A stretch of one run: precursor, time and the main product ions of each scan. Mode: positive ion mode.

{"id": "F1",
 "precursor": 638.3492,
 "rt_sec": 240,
 "ions": {"638.3508": 100.0,"636.3497": 24.4,"627.8551": 23.8,"635.3619": 20.0,"215.1260": 12.5,"602.0335": 11.6,"434.0753": 11.2,"436.2436": 10.9,"635.7712": 10.6,"290.0791": 10.3,"379.1499": 10.3,"331.0166": 9.7,"259.0968": 9.4,"526.5450": 9.4}}

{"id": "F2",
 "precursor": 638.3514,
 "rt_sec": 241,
 "ions": {"638.3511": 100.0,"635.3511": 21.2,"636.3516": 18.2,"133.0855": 13.6,"207.0499": 12.6,"635.8155": 12.6,"409.2131": 11.6,"302.8954": 11.3,"606.3519": 10.9,"435.2872": 10.6,"480.1584": 10.6,"219.0497": 10.3,"278.0085": 9.9,"447.0737": 9.9}}

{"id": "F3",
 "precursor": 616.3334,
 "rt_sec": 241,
 "ions": {"540.0051": 100.0,"455.9890": 71.9,"413.9825": 63.7,"245.9373": 63.1,"287.9530": 55.6,"267.9378": 46.2,"274.9337": 46.2,"616.3364": 43.8,"246.9242": 43.3,"475.9929": 39.8,"288.9298": 38.6,"269.9381": 37.4,"247.9214": 36.3,"558.0247": 35.7}}

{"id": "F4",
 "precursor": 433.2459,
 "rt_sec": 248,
 "ions": {"245.1385": 100.0,"227.1296": 93.1,"415.2304": 67.4,"397.2211": 34.1,"246.1388": 32.9,"171.1008": 29.0,"433.2511": 28.7,"228.1330": 26.9,"125.0968": 18.1,"241.1470": 14.5,"189.1131": 13.3,"431.2534": 12.7,"385.1781": 9.1,"416.2328": 9.1}}

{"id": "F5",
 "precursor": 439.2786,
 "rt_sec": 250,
 "ions": {"439.2808": 100.0,"437.2094": 8.7,"112.9909": 8.0,"436.9391": 7.8,"373.6590": 7.6,"423.1347": 7.6,"195.1525": 7.3,"391.7952": 7.3,"351.9627": 6.6,"131.0846": 6.1,"253.1799": 6.1,"416.1629": 6.1,"428.1528": 6.1,"311.2166": 5.9}}

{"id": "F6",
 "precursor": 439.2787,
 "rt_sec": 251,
 "ions": {"439.2786": 100.0,"437.2486": 16.9,"364.1112": 13.2,"421.2727": 12.9,"305.2281": 11.9,"377.0364": 11.6,"227.0565": 11.0,"173.1361": 10.7,"433.2204": 10.3,"423.2554": 10.0,"246.0148": 9.7,"279.1562": 9.7,"348.1844": 9.7,"419.2426": 9.7}}

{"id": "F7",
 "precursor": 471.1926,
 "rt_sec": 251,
 "ions": {"471.1943": 100.0,"227.0584": 40.4,"263.0838": 26.5,"245.0672": 22.7,"430.9513": 12.3,"227.1341": 12.0,"264.0879": 11.7,"429.6822": 10.7,"456.1240": 10.7,"313.1611": 10.4,"457.3072": 10.4,"99.0813": 9.8,"345.1628": 9.8,"376.9333": 9.5}}

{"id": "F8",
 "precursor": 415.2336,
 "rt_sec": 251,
 "ions": {"415.2343": 100.0,"125.0963": 18.0,"227.1253": 14.2,"413.2180": 13.1,"107.0853": 12.8,"189.1130": 10.1,"149.0953": 9.5,"203.1268": 9.5,"127.1140": 9.0,"328.1028": 9.0,"338.0850": 9.0,"264.1103": 8.7,"398.2236": 8.4,"293.0724": 8.2}}

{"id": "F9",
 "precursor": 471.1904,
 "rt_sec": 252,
 "ions": {"471.1912": 100.0,"245.0697": 35.1,"263.0854": 24.5,"301.0914": 21.3,"258.0645": 13.6,"227.0575": 13.0,"223.0303": 10.4,"400.0851": 8.8,"415.2652": 8.5,"327.1566": 8.2,"171.1000": 8.0,"245.1390": 8.0,"319.1082": 8.0,"167.1106": 7.7}}

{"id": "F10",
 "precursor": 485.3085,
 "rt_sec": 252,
 "ions": {"485.3113": 100.0,"356.9327": 13.1,"460.2116": 13.1,"412.0352": 10.6,"211.9771": 10.0,"429.1398": 10.0,"153.0863": 9.4,"267.0687": 9.1,"301.1258": 9.1,"309.1473": 9.1,"413.0387": 9.1,"125.0673": 8.5,"371.9861": 8.5,"287.0187": 8.2}}

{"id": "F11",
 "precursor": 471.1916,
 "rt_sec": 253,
 "ions": {"471.1886": 100.0,"263.0760": 36.6,"301.0941": 28.9,"469.2318": 14.1,"199.1329": 10.9,"168.0568": 10.3,"437.1853": 10.3,"245.0648": 10.0,"100.0840": 9.3,"249.1684": 9.3,"171.1344": 9.0,"269.1384": 9.0,"217.0524": 8.7,"165.0138": 8.4}}

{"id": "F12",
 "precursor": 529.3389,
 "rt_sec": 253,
 "ions": {"529.3356": 100.0,"527.2878": 9.8,"227.1243": 8.5,"245.0647": 6.9,"401.1842": 6.2,"199.0975": 5.2,"235.0880": 5.2,"173.0947": 5.1,"284.0357": 5.1,"438.1190": 5.1,"527.1737": 5.1,"175.1082": 4.7,"209.1515": 4.7,"115.9593": 4.6}}

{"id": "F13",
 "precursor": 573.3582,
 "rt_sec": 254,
 "ions": {"573.3596": 100.0,"333.0663": 12.4,"571.2999": 12.4,"392.1956": 8.8,"571.3792": 8.6,"510.3345": 7.7,"474.3109": 7.5,"155.1104": 6.9,"249.1467": 6.9,"386.0967": 6.9,"508.8087": 6.9,"139.1125": 6.7,"215.1283": 6.7,"303.0417": 6.4}}

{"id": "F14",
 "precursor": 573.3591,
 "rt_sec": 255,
 "ions": {"573.3601": 100.0,"571.3026": 10.0,"183.0139": 7.5,"571.3555": 7.0,"381.1709": 6.6,"421.4816": 6.1,"279.9688": 5.7,"399.1617": 5.7,"434.7307": 5.7,"552.2964": 5.7,"237.0936": 5.0,"359.2067": 5.0,"519.2590": 4.8,"170.9526": 4.7}}

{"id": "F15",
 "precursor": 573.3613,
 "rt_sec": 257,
 "ions": {"573.3579": 100.0,"571.3019": 11.7,"393.2502": 8.7,"481.2287": 8.1,"387.1382": 7.1,"171.0594": 6.9,"292.0069": 6.7,"114.0261": 6.5,"176.0788": 6.5,"291.2195": 6.5,"151.1100": 6.3,"397.2310": 6.3,"245.0711": 6.1,"360.1296": 6.1}}

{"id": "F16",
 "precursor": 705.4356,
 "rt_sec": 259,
 "ions": {"705.4338": 100.0,"644.0164": 73.0,"698.6371": 13.3,"221.0490": 13.0,"375.1594": 13.0,"664.0057": 12.7,"453.1774": 12.0,"121.0995": 11.7,"503.6011": 11.4,"416.9821": 11.0,"433.0119": 10.7,"313.9895": 10.4,"538.5189": 10.4,"544.7929": 10.4}}

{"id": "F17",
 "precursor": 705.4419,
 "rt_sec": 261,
 "ions": {"705.4385": 100.0,"644.0063": 55.3,"645.0132": 22.5,"702.3738": 14.2,"703.4140": 12.8,"414.0369": 10.8,"652.3304": 9.4,"276.1990": 9.1,"362.0746": 8.5,"464.0200": 8.5,"575.0620": 8.5,"660.3447": 8.5,"640.3602": 8.3,"183.0821": 8.0}}

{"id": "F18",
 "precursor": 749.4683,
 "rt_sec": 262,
 "ions": {"749.4630": 100.0,"544.2785": 12.9,"167.0906": 10.3,"398.9621": 10.3,"474.9047": 10.3,"705.3870": 10.0,"747.4379": 10.0,"417.1754": 9.4,"697.4238": 9.1,"152.0669": 8.8,"550.2282": 8.8,"231.0139": 8.5,"538.2495": 8.5,"746.4083": 8.5}}

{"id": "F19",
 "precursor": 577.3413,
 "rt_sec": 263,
 "ions": {"577.3389": 100.0,"574.3248": 26.9,"575.3423": 22.5,"574.8186": 10.4,"530.1115": 8.6,"189.1098": 8.1,"489.2981": 8.1,"157.1232": 7.5,"399.1972": 7.3,"555.0771": 7.1,"558.9667": 7.1,"396.0701": 6.9,"239.1253": 6.7,"302.9920": 6.7}}

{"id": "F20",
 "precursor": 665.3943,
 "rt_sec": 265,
 "ions": {"665.3922": 100.0,"663.4002": 30.7,"663.3389": 27.2,"662.3721": 21.7,"662.8901": 17.2,"203.0256": 12.6,"262.9333": 12.3,"602.9932": 12.0,"622.0229": 12.0,"275.2370": 11.3,"621.0335": 11.3,"619.2506": 11.0,"245.0971": 10.4,"501.7057": 10.4}}

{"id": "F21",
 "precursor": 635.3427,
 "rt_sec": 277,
 "ions": {"635.3472": 100.0,"633.3629": 30.7,"632.3427": 23.5,"578.0052": 14.5,"215.1262": 14.2,"241.9841": 12.4,"225.0181": 12.1,"111.0760": 9.0,"209.1262": 8.8,"87.0457": 8.5,"399.2000": 8.5,"123.0291": 8.3,"618.3539": 8.3,"448.7598": 8.0}}

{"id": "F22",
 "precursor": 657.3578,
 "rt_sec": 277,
 "ions": {"657.3548": 100.0,"655.3297": 12.8,"177.1027": 11.4,"600.3118": 10.1,"654.4356": 10.1,"654.3663": 9.8,"654.3086": 9.5,"241.0770": 8.7,"341.0693": 8.7,"394.9626": 8.7,"540.8086": 8.7,"216.1377": 8.4,"378.1914": 8.4,"195.1416": 8.2}}

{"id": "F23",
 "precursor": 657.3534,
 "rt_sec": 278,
 "ions": {"657.3553": 100.0,"645.8771": 23.7,"215.1263": 22.9,"655.3664": 18.0,"293.2099": 15.1,"350.0168": 12.6,"655.2646": 12.0,"654.8698": 10.9,"452.6700": 10.3,"187.1152": 10.0,"642.2578": 9.7,"102.0642": 9.1,"361.6508": 9.1,"215.1608": 8.9}}

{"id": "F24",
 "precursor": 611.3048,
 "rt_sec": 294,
 "ions": {"611.3068": 100.0,"423.1978": 12.4,"437.2145": 8.6,"227.1274": 7.7,"608.3456": 6.0,"140.9149": 5.8,"609.3290": 5.8,"326.6790": 5.5,"297.1865": 5.4,"264.1417": 4.9,"341.2111": 4.9,"154.0975": 4.8,"455.2172": 4.8,"292.0363": 4.6}}

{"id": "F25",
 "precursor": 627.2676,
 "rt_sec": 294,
 "ions": {"624.0359": 100.0,"627.2618": 64.6,"457.1736": 18.0,"623.0439": 17.0,"227.0611": 16.0,"625.0301": 15.5,"625.3270": 11.2,"444.2604": 10.7,"542.0112": 10.5,"227.1281": 9.5,"453.1893": 9.5,"560.0171": 9.5,"245.9434": 9.2,"417.9725": 9.2}}

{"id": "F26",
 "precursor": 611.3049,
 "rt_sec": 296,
 "ions": {"611.3102": 100.0,"609.3276": 33.9,"423.1950": 11.8,"189.0419": 9.8,"323.1828": 9.8,"438.1974": 9.8,"485.2718": 9.8,"495.9978": 9.5,"537.0251": 9.5,"582.2314": 9.2,"609.2618": 9.2,"453.1925": 9.0,"474.2791": 9.0,"498.2882": 8.7}}

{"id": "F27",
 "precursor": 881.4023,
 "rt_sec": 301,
 "ions": {"467.1936": 100.0,"437.1947": 81.3,"468.1967": 30.9,"469.2065": 15.8,"438.2057": 10.1,"407.1730": 9.1,"422.0887": 6.8,"224.1013": 6.0,"851.0178": 5.8,"746.8989": 5.2,"439.1896": 5.0,"467.1010": 4.6,"609.0424": 4.6,"818.9790": 4.6}}

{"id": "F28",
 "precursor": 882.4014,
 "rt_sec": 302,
 "ions": {"467.1948": 100.0,"437.1923": 46.4,"438.1978": 16.7,"468.2119": 7.6,"690.5519": 7.4,"289.1468": 6.9,"469.2096": 6.9,"473.7622": 6.5,"611.2986": 6.5,"743.5052": 6.3,"247.1423": 6.1,"590.1448": 6.1,"677.0268": 6.1,"725.3796": 6.1}}

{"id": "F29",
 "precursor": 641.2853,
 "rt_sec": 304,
 "ions": {"641.2838": 100.0,"453.1817": 68.2,"227.1290": 28.7,"245.0707": 21.0,"471.1918": 18.5,"638.3604": 14.6,"301.0993": 14.4,"263.0817": 14.1,"639.3304": 13.8,"415.1643": 12.7,"403.3152": 11.6,"327.2041": 10.8,"623.3461": 10.5,"454.1850": 10.2}}

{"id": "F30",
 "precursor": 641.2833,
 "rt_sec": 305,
 "ions": {"641.2845": 100.0,"453.1819": 33.0,"227.0550": 30.1,"263.0798": 29.6,"227.1279": 24.5,"454.1682": 19.6,"245.0691": 15.6,"351.1764": 12.7,"471.2094": 10.3,"228.1244": 9.8,"278.1500": 9.8,"209.0506": 9.5,"227.1885": 9.0,"262.0771": 9.0}}

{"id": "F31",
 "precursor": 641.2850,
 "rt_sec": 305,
 "ions": {"641.2842": 100.0,"245.0696": 38.0,"227.0560": 25.7,"227.1318": 24.0,"453.1815": 20.3,"397.1554": 13.2,"639.3480": 13.0,"215.1217": 10.5,"623.3097": 8.8,"85.0292": 8.6,"263.0837": 8.6,"423.2195": 8.6,"212.9928": 8.3,"245.0061": 8.3}}

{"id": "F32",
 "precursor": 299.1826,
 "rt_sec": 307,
 "ions": {"299.1822": 100.0,"253.1806": 21.8,"192.0925": 12.8,"281.2100": 12.4,"280.2446": 10.7,"111.0801": 10.4,"261.2567": 10.1,"95.0932": 9.7,"175.1014": 9.4,"203.1306": 9.4,"281.1356": 9.4,"290.1657": 9.4,"221.1128": 8.4,"207.0610": 8.1}}

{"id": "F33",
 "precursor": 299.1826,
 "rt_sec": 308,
 "ions": {"299.1824": 100.0,"167.0825": 14.2,"277.1367": 13.5,"127.0037": 11.9,"244.9715": 11.6,"275.0111": 11.3,"243.1434": 10.6,"290.1577": 10.3,"249.0898": 9.7,"247.1259": 9.4,"283.1997": 9.4,"83.9785": 9.0,"231.1062": 9.0,"263.0815": 9.0}}

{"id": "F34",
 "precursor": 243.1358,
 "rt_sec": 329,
 "ions": {"243.1365": 100.0,"221.0840": 12.5,"223.1285": 9.4,"91.0438": 7.9,"185.0996": 7.4,"172.0106": 6.1,"157.0878": 5.9,"163.0267": 5.9,"197.0145": 5.9,"204.0865": 5.6}}

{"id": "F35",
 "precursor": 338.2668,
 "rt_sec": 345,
 "ions": {"338.2709": 100.0,"319.1675": 15.5,"303.1184": 13.6,"302.9406": 9.1,"168.0889": 8.7,"317.1975": 8.7,"336.2598": 8.7,"295.1271": 8.4,"315.6884": 8.4,"200.0692": 7.8,"222.9190": 7.8,"193.1231": 7.1,"205.1225": 7.1,"283.0849": 7.1}}

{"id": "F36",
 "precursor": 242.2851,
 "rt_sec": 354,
 "ions": {"242.2854": 100.0,"211.0367": 6.6,"199.0013": 5.7,"173.0244": 5.2,"232.1434": 4.6,"178.1225": 4.3,"191.0989": 4.3,"85.1051": 4.1,"201.0458": 3.9,"206.0187": 3.9,"107.0851": 3.6,"99.9872": 3.5,"182.0587": 3.5,"105.0379": 3.3}}

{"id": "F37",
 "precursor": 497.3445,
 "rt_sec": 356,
 "ions": {"497.3399": 100.0,"494.2951": 35.9,"495.3025": 15.7,"494.8079": 12.5,"451.2015": 11.5,"377.1206": 10.9,"284.0085": 9.9,"363.2242": 9.9,"432.0359": 9.9,"495.3346": 9.9,"341.1786": 9.0,"235.2163": 8.7,"153.0929": 8.3,"208.9986": 8.3}}

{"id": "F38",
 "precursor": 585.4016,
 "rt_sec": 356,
 "ions": {"585.3944": 100.0,"583.3591": 17.4,"582.3513": 13.8,"155.0168": 11.2,"582.8438": 10.3,"499.0505": 9.7,"394.7242": 9.4,"467.7587": 9.4,"133.0913": 8.2,"151.1035": 8.2,"455.9785": 8.2,"496.5138": 8.2,"277.2169": 7.9,"574.1056": 7.9}}

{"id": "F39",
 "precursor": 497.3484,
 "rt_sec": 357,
 "ions": {"497.3475": 100.0,"184.1279": 10.5,"376.9947": 9.7,"457.9848": 9.5,"391.7682": 9.0,"433.2048": 9.0,"479.3326": 9.0,"392.7864": 8.7,"493.2986": 8.7,"257.1879": 8.4,"235.2140": 7.9,"493.5998": 7.7,"494.3118": 7.2,"415.2620": 6.9}}

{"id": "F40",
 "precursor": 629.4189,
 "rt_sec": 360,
 "ions": {"629.4196": 100.0,"627.3878": 28.3,"626.3906": 21.1,"626.8781": 12.7,"627.8788": 12.1,"551.5911": 11.5,"156.9861": 11.2,"449.1407": 10.6,"115.0741": 10.2,"367.2972": 9.9,"615.1696": 9.9,"626.3352": 9.9,"475.2256": 9.6,"371.2727": 9.3}}

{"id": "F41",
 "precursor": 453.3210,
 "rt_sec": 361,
 "ions": {"453.3211": 100.0,"123.1219": 8.3,"451.7819": 8.1,"299.0506": 7.8,"376.0768": 7.6,"243.0723": 7.1,"397.4595": 7.1,"451.2620": 7.1,"376.6925": 6.6,"410.0504": 6.4,"441.1711": 6.4,"147.0442": 6.1,"79.0537": 5.9,"264.1833": 5.9}}

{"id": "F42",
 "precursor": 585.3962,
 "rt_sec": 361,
 "ions": {"585.3979": 100.0,"583.3737": 15.8,"582.3568": 11.0,"582.8534": 8.4,"524.0878": 8.1,"485.2339": 7.5,"564.3689": 7.2,"583.2807": 7.0,"199.0916": 6.8,"113.0562": 6.6,"222.9120": 6.6,"558.0167": 6.6,"583.8769": 6.4,"135.1021": 6.2}}

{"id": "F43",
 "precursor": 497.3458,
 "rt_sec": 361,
 "ions": {"497.3428": 100.0,"451.2000": 14.5,"495.1310": 14.1,"222.1235": 12.5,"351.0702": 11.8,"495.3064": 11.5,"198.0453": 10.4,"267.1592": 10.4,"281.9724": 10.4,"345.2173": 10.4,"377.1484": 9.8,"385.2737": 9.8,"199.1321": 9.1,"304.9825": 9.1}}

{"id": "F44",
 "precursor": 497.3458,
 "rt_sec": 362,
 "ions": {"497.3438": 100.0,"494.2910": 12.5,"495.3284": 7.4,"193.1254": 6.0,"481.2996": 6.0,"475.4365": 5.8,"451.2000": 5.6,"427.0784": 5.4,"339.9602": 4.9,"389.2009": 4.9,"223.0494": 4.7,"397.1474": 4.5,"202.1321": 4.3,"227.2051": 4.3}}

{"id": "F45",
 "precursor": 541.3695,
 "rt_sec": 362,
 "ions": {"539.3198": 100.0,"219.1267": 74.5,"539.3847": 66.6,"476.7744": 63.5,"530.9790": 60.3,"511.2792": 54.0,"109.1053": 50.8,"279.2432": 49.2,"209.1194": 47.6,"532.2167": 47.6,"169.1573": 46.0,"416.2555": 46.0,"464.0674": 44.4,"89.0534": 42.9}}

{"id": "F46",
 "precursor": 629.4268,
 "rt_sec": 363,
 "ions": {"629.4242": 100.0,"627.3730": 10.2,"626.3998": 9.5,"626.0251": 8.5,"142.0902": 8.1,"131.0826": 7.2,"321.2488": 7.2,"144.0806": 6.8,"345.2406": 6.8,"578.6130": 5.9,"319.0137": 5.7,"367.1669": 5.7,"613.3596": 5.7,"181.1026": 5.5}}

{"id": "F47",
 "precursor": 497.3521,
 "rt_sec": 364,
 "ions": {"497.3449": 100.0,"495.3473": 10.4,"433.2001": 9.1,"451.1986": 7.7,"494.2945": 7.7,"250.1503": 6.8,"384.9589": 6.8,"308.2762": 6.6,"391.1484": 6.6,"323.2628": 6.3,"486.9273": 6.1,"432.6875": 5.9,"407.6697": 5.7,"495.3120": 5.7}}

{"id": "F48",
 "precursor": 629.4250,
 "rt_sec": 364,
 "ions": {"629.4251": 100.0,"627.3737": 15.8,"221.1372": 8.4,"390.2158": 8.4,"610.3416": 8.4,"621.3672": 7.9,"626.2047": 7.9,"355.2528": 7.6,"618.0524": 7.6,"241.2124": 7.1,"151.1108": 6.7,"435.4913": 6.7,"473.1762": 6.7,"359.2440": 6.4}}

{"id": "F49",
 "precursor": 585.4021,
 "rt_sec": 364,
 "ions": {"585.4008": 100.0,"582.8544": 10.5,"372.1505": 7.4,"582.3640": 6.2,"265.1458": 5.4,"381.0302": 5.4,"567.3042": 5.4,"487.2469": 4.9,"205.1027": 4.7,"395.8457": 4.7,"580.2016": 4.7,"145.0067": 4.5,"192.8921": 4.5,"242.2715": 4.5}}

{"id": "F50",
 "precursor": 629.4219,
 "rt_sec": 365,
 "ions": {"629.4260": 100.0,"626.3845": 12.6,"627.8722": 12.0,"627.4102": 10.8,"605.3034": 10.3,"627.3765": 9.0,"299.2131": 8.7,"626.2878": 7.9,"441.3284": 7.7,"542.0203": 7.7,"612.8469": 7.2,"415.1800": 6.9,"209.0935": 6.7,"360.9142": 6.7}}

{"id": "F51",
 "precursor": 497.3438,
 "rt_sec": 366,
 "ions": {"497.3440": 100.0,"433.1958": 10.1,"495.3408": 8.5,"184.0722": 6.5,"123.1152": 5.2,"104.1021": 4.7,"347.0587": 4.7,"125.0979": 4.4,"460.0545": 4.4,"335.0257": 4.2,"177.1148": 4.1,"307.2656": 4.1,"310.1767": 3.7,"355.1663": 3.7}}

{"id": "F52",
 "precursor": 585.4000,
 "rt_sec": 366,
 "ions": {"585.3948": 100.0,"582.8679": 7.5,"177.1101": 6.6,"583.3835": 6.6,"583.8482": 5.6,"583.3304": 5.3,"307.2705": 5.1,"273.1001": 5.0,"243.0075": 4.8,"340.1259": 4.8,"383.2576": 4.8,"528.1208": 4.5,"567.4106": 4.5,"191.1037": 4.3}}

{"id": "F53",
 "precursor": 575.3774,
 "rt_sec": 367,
 "ions": {"575.3712": 100.0,"133.0847": 25.3,"573.3441": 21.1,"573.8376": 18.1,"165.0880": 12.0,"557.0718": 11.4,"167.1150": 10.5,"123.0779": 10.2,"185.1183": 10.2,"143.0674": 9.9,"538.7893": 9.9,"417.9118": 9.6,"487.0646": 9.6,"323.2699": 9.3}}

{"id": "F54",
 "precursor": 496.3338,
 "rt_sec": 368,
 "ions": {"496.3308": 100.0,"494.3007": 49.1,"184.0785": 48.2,"104.1078": 44.7,"307.1820": 36.8,"89.0592": 28.1,"312.0250": 28.1,"124.9992": 27.2,"471.7639": 27.2,"239.1371": 26.3,"415.2451": 26.3,"493.2579": 26.3,"366.2317": 25.4,"435.3544": 25.4}}

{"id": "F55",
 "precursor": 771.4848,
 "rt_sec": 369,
 "ions": {"771.4823": 100.0,"199.0931": 10.5,"769.4715": 8.7,"579.0021": 7.5,"761.4286": 7.1,"301.1220": 6.9,"428.0169": 6.5,"616.0184": 6.5,"749.9719": 6.5,"511.2660": 6.0,"582.3318": 6.0,"595.8243": 5.8,"686.3758": 5.8,"767.4709": 5.6}}

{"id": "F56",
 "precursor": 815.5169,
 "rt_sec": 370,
 "ions": {"815.5135": 100.0,"812.4536": 5.9,"184.1279": 4.3,"649.0113": 4.2,"161.1368": 4.1,"635.3467": 4.1,"375.2153": 3.9,"523.3982": 3.9,"722.7655": 3.9,"776.7145": 3.9,"192.1392": 3.5,"195.0474": 3.5,"199.0780": 3.5,"603.3777": 3.5}}

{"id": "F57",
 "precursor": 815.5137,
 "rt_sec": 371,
 "ions": {"815.5129": 100.0,"277.0952": 4.1,"227.1289": 3.5,"463.2531": 3.0,"729.4016": 2.5,"265.1846": 2.3,"811.8677": 2.3,"357.1863": 2.2,"660.6243": 2.2,"204.1521": 2.1,"331.1687": 2.1,"388.1567": 2.1,"567.2896": 2.1,"575.3312": 2.1}}

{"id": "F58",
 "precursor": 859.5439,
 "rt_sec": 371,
 "ions": {"859.5386": 100.0,"773.4324": 8.2,"857.5125": 5.0,"857.4723": 4.3,"852.8517": 4.1,"105.0177": 4.0,"636.4597": 4.0,"233.0667": 3.7,"418.5098": 3.7,"453.2547": 3.7,"493.2736": 3.7,"85.0666": 3.6,"385.0249": 3.4,"469.2722": 3.4}}

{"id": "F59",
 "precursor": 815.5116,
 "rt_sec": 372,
 "ions": {"815.5117": 100.0,"729.4052": 5.6,"812.5587": 3.9,"183.1017": 3.3,"567.3036": 3.1,"155.0997": 2.3,"291.2361": 2.3,"551.2945": 2.3,"782.9807": 2.1,"632.4449": 2.1,"710.2477": 2.1,"771.3091": 2.1,"811.5580": 2.1,"553.3001": 2.0}}

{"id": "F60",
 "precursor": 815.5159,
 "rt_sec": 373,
 "ions": {"815.5156": 100.0,"391.1949": 3.6,"89.0613": 3.5,"287.1450": 2.8,"418.7583": 2.8,"241.0872": 2.7,"300.9958": 2.7,"813.5647": 2.7,"811.5850": 2.6,"177.1100": 2.5,"337.2033": 2.5,"514.9251": 2.4,"764.8432": 2.4,"770.2729": 2.4}}
